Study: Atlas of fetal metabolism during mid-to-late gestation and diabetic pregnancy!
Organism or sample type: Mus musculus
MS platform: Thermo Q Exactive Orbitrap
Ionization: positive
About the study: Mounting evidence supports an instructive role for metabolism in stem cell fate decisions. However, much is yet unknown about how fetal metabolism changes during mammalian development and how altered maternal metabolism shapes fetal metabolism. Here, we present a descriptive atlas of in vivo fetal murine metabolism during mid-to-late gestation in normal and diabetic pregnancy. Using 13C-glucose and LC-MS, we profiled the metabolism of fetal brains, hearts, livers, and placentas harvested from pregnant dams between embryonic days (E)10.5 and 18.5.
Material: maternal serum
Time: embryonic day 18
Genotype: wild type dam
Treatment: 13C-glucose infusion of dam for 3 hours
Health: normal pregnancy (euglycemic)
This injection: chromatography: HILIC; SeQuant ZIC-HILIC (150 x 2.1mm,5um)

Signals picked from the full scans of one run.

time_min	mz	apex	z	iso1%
15.77	194.098	4.8e3	-	-
15.77	95.061	4.8e3	-	-
15.77	159.101	4.4e3	-	-
15.83	212.015	2.1e4	-	-
15.83	199.996	1.6e4	-	-
15.83	168.043	7.0e3	-	-
15.83	113.060	6.5e3	-	-
15.83	195.065	6.3e3	-	-
15.83	220.919	5.9e3	-	-
15.89	212.060	3.6e4	-	-
15.89	219.982	3.0e4	-	-
15.89	218.895	1.1e4	-	-
15.89	129.127	9.5e3	-	-
15.89	180.904	6.6e3	-	-
15.89	206.102	4.2e3	-	-
15.95	250.050	7.9e4	1	7
15.95	120.972	7.5e4	1	11
15.95	142.948	5.8e4	-	-
15.95	296.925	2.4e4	-	-
15.95	195.982	2.3e4	-	-
15.95	340.915	2.0e4	-	-
15.95	126.052	1.8e4	-	-
15.95	136.950	1.6e4	-	-
15.95	422.863	1.1e4	-	-
15.95	202.917	1.0e4	-	-
15.95	242.910	8.6e3	-	-
15.95	161.998	8.2e3	-	-
15.95	438.839	7.3e3	-	-
15.95	178.968	7.2e3	-	-
15.95	215.973	7.1e3	-	-
15.95	218.042	6.8e3	-	-
15.95	78.956	6.5e3	-	-
15.95	340.028	6.3e3	-	-
15.95	266.914	5.5e3	-	-
15.95	140.959	5.1e3	-	-
15.95	243.965	4.9e3	-	-
16.01	119.040	6.9e4	-	-
16.01	162.929	3.8e4	-	-
16.01	203.955	2.9e4	-	-
16.01	222.920	1.3e4	-	-
